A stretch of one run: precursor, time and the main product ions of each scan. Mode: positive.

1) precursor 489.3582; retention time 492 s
strong (>30%): 233.1178 151.0849 110.0719 101.0707
medium (5-30%): 473.3763 455.3499 445.3279 437.2280 403.3747 342.7686 307.9432 241.9928 234.1084 103.0770

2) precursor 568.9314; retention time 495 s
strong (>30%): 173.1521 115.1123
medium (5-30%): 567.4268 538.4250 443.2859 429.2830 369.2578 350.2596 328.2202 307.2463 289.2434 282.2819 249.2029 233.1729 232.1955 231.1946 228.2354 185.1337 175.1329 157.1329 147.0983 117.0899 116.0845 81.0303
weak (<5%): 556.4265 507.3159 445.3190 428.3081 425.7069 387.2750 349.2491 311.3228 169.1936 168.0404 159.1423 99.0849

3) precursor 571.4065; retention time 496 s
strong (>30%): 233.1794 173.1526 117.0926 115.1114
medium (5-30%): 543.3915 487.3291 485.3336 429.2802 427.3131 370.2684 368.2581 367.2707 347.2801 313.1930 311.2211 307.2511 289.2329 255.1596 249.2061 243.1776 234.1825 231.1956 197.1145 191.1607 185.1328 175.1330 175.0834 174.1586 157.1267 116.1156 101.0956
weak (<5%): 561.3914 523.1447 424.3329 235.1356 115.0744

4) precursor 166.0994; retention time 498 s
strong (>30%): 166.0974
medium (5-30%): 124.0856 85.0389
weak (<5%): 148.0937 107.0579

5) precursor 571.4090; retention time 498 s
strong (>30%): 233.1709 231.1972 175.1332 173.1524 117.0913 115.1125
medium (5-30%): 545.3828 543.3975 488.3298 487.3239 486.3466 485.3461 429.2851 427.2897 424.3075 407.2994 387.2740 369.2652 365.2970 311.2198 307.2484 291.2170 289.2418 271.7253 255.1588 249.2073 235.1778 232.1982 217.1720 214.1572 191.1687 185.1322 174.1579 157.1189 101.0978 81.0322

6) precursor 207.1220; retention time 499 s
strong (>30%): 207.1240 165.1097
medium (5-30%): 166.1005 165.0789 148.0820

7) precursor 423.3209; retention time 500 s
strong (>30%): 423.3203
medium (5-30%): 421.3149 403.2406 277.1622 239.1176 204.0657 199.0937 178.1704 97.0673

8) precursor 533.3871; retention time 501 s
strong (>30%): 533.3802
medium (5-30%): 531.3984 531.3643 531.2953 517.9333 489.7971 474.3541 447.4017 433.2729 432.3120 420.1916 417.3037 413.2717 397.3702 341.2756 285.8244 282.2820 277.1530 264.2690 195.1155 177.1100 175.1310 168.0465 151.0979
weak (<5%): 516.4499 479.1445 280.1141 135.1177

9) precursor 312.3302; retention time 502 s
strong (>30%): 312.3281
medium (5-30%): 268.1032 254.8598 136.0855
weak (<5%): 272.1353

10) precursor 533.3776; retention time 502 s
strong (>30%): 533.3842
medium (5-30%): 531.4145 531.3569 530.3820 513.4141 480.3489 379.1939 309.2873 282.2878 276.1372 198.0800 177.1103 153.0782 117.0919
weak (<5%): 497.2706 474.2015 346.7075 194.0916 170.0438 115.0714

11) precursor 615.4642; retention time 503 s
strong (>30%): 428.3591 427.3542 411.3546
medium (5-30%): 615.4694 613.4327 613.3471 612.4311 598.1409 597.4454 539.4280 493.3962 467.3853 455.3316 413.3746 409.3527 379.3113 339.2657 326.1903 305.0919 297.2327 291.1513 284.1029 247.1616 235.2374 234.1618 233.1176 232.0682 212.0431 207.2087 205.1091 189.1156 175.1320 173.0941 171.1014 143.1051 81.0326

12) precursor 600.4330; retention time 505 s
strong (>30%): 173.1527 117.0903 115.1123
medium (5-30%): 543.3860 503.3595 485.3378 446.3278 445.3093 429.2863 427.3132 371.2380 365.2883 349.2568 347.2830 311.2201 307.2470 291.2126 289.2354 249.2066 243.1761 233.1725 231.1938 215.1595 214.1539 185.1326 175.1327 174.1573 116.1135 81.0322
weak (<5%): 487.3268 310.2374 273.1804 272.7032 255.1707 107.0870 101.0952

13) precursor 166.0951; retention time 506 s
strong (>30%): 166.0969
medium (5-30%): 124.0828 109.0820
weak (<5%): 110.0717

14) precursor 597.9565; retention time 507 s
strong (>30%): 231.1917 173.1519 117.0908 115.1117
medium (5-30%): 543.3967 485.3470 445.3191 369.2617 347.2810 311.2219 307.2447 291.2159 289.2317 272.1971 249.2048 243.1742 233.1753 214.1548 191.1612 185.1326 176.1386 175.1311 174.1529 115.0755 101.0961 99.0803 81.0309
weak (<5%): 540.4086 429.2803 427.2963 387.2676 371.2437 370.2630 365.2853 189.1474 168.0349

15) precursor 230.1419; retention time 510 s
strong (>30%): 190.0962 172.0837 149.0712 117.0961

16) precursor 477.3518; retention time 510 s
strong (>30%): 477.3574
medium (5-30%): 475.4498 475.4208 475.2307 461.2805 459.2749 436.3101 373.3427 336.1707 336.0953 308.8903 301.2129 293.1914 270.0690 251.0426 201.1646 195.1286 144.0692
weak (<5%): 475.3679 389.1390

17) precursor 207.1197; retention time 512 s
strong (>30%): 166.1008 165.1137 146.0512
medium (5-30%): 166.0210 165.0766 150.0615 147.0539 110.0621

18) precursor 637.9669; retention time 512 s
strong (>30%): 175.1342 173.1535 117.0921 115.1135
medium (5-30%): 635.4691 485.3334 447.2823 429.3649 372.2646 349.2389 302.2062 301.2057 291.2791 289.2453 272.2047 243.1669 234.1667 233.1802 231.1983 211.0445 135.0999

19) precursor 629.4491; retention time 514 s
strong (>30%): 233.1800 231.1973 173.1501 117.0925 115.1139
medium (5-30%): 619.4204 545.3721 543.3811 503.3480 487.3163 485.3444 445.2941 429.3054 429.2685 427.3048 387.2754 371.2353 347.2880 308.2707 307.2495 289.2370 272.2026 269.7357 255.1603 251.1875 249.1987 243.1854 214.1551 185.1237 175.1364 174.1655 159.1481 131.1057 118.0978 101.0934 81.0284

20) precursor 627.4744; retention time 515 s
strong (>30%): 231.1937 173.1529 117.0906 115.1108
medium (5-30%): 545.3679 485.3583 445.3171 427.3077 387.2663 371.2404 369.2587 347.2841 309.2221 307.2456 289.2365 249.2034 243.1779 233.1736 214.1553 175.1331 174.1568 101.0958
weak (<5%): 601.4249 561.3870 487.3275 411.3586 367.2673 365.2868 349.2603 308.2500 291.2124 272.2005 251.1808 234.1736 115.0761 81.0303

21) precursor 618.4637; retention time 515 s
strong (>30%): 233.1753 175.1326 173.1528 117.0909 115.1114
medium (5-30%): 540.0176 429.3784 425.3137 411.3748 351.9591 349.2567 291.2180 289.9423 234.1803 231.1928 191.1668 176.1352 174.1586 159.1409 135.1053 115.0752 101.0942
weak (<5%): 483.3429 478.0085 475.9979 412.3694 374.0338 367.2733 331.9453 287.9435 270.9220 269.9366 246.9211 177.1112 116.1194 99.0803

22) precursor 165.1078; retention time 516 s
strong (>30%): 165.1116 124.0843
medium (5-30%): 125.0682

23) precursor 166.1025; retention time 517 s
strong (>30%): 124.0890
medium (5-30%): 150.0675 148.0893 126.0640 126.0429 125.0881 123.0783 107.0642 85.0401

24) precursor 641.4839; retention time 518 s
strong (>30%): 639.4703 638.5091 585.4944 505.3366 485.3481 484.4111 423.3425 408.3276 389.2453 388.2799 371.2489 313.2723 291.2119 290.2317 275.2705 233.1710 231.1952 215.1481 214.1541 211.1358 211.0915 201.1626 191.1275 189.1093 185.1359 179.0993 177.1485 177.0700 163.0773 151.1464 151.0119 147.1060 142.1216 117.0869 115.1133 99.0449

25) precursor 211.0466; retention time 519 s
strong (>30%): 168.0730 152.0021
medium (5-30%): 175.1114 151.0088

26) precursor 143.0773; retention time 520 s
strong (>30%): 101.0704
medium (5-30%): 100.0472 85.0330

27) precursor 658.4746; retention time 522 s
strong (>30%): 233.1808 173.1535 115.1114
medium (5-30%): 601.4191 543.3868 429.2835 427.3000 387.2541 371.2399 369.2502 359.7628 347.2981 330.2351 313.1987 311.2253 307.2703 307.2379 289.2341 273.1998 272.2000 255.1628 249.2063 243.1713 232.2140 231.1943 214.1549 193.1371 175.1346 174.1649 169.0396 159.1411 118.0930 117.0930 101.0988 99.0874 81.0284

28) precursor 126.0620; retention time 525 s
strong (>30%): 107.0629

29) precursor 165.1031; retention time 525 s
strong (>30%): 124.0835
medium (5-30%): 125.0312 104.0424

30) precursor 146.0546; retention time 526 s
strong (>30%): 146.0523 121.9650 104.0458
medium (5-30%): 134.9476 133.9580 130.0232 129.0256 123.9616 103.9525

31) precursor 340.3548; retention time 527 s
strong (>30%): 338.3479 338.2582 282.2815 280.1311 279.1038 267.1248 253.1507 211.0330 170.1553 113.0578 83.0888

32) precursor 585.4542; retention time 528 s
strong (>30%): 412.3683 411.3618
medium (5-30%): 583.4534 413.3728 117.0952
weak (<5%): 583.5485 583.4034 552.4490 445.2088 435.1948 411.4730 394.3632 393.3521 329.1927 302.8257 299.1571 237.1081 227.2439 170.1966 169.0378 126.0866 125.1395 121.0997 81.0311

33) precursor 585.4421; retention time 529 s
strong (>30%): 412.3665 411.3629
medium (5-30%): 583.4559 583.3832 475.1802 413.3793 381.1636 282.2715 243.1316 189.1196 175.1453 169.0313
weak (<5%): 582.5099 553.4469 551.4385 542.9886 531.2460 457.2077 442.3609 440.3777 415.2234 415.1264 413.2805 409.3299 397.3861 387.2390 343.0839 292.2160 248.8553 197.9752 184.8860 167.1071

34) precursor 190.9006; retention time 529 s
strong (>30%): 190.9004 173.0298 87.0200
medium (5-30%): 130.0193 106.0633

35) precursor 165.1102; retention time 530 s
strong (>30%): 165.1127 124.0871
medium (5-30%): 125.0693 123.0896 107.0581 107.0089 83.0631

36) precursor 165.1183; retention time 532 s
strong (>30%): 165.1156 124.0851
medium (5-30%): 148.0818

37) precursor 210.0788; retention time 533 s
strong (>30%): 168.0774
medium (5-30%): 194.0114 174.0597 152.0181 151.0985 150.0942 150.0621

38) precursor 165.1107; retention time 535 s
strong (>30%): 165.1134 124.0869
medium (5-30%): 125.0737

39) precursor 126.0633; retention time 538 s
strong (>30%): 126.0655
medium (5-30%): 124.0835 118.9666 85.0357

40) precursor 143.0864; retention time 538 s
strong (>30%): 101.0693
medium (5-30%): 121.9675 104.0459 103.9541 102.0786 101.1150

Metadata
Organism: Homo sapiens
MS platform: maXis
Preparation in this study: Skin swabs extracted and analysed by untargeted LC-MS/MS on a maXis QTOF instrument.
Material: skin swab
Clinical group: psoriasis
Project: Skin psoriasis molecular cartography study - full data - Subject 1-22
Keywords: Skin, Psoriasis
Accession: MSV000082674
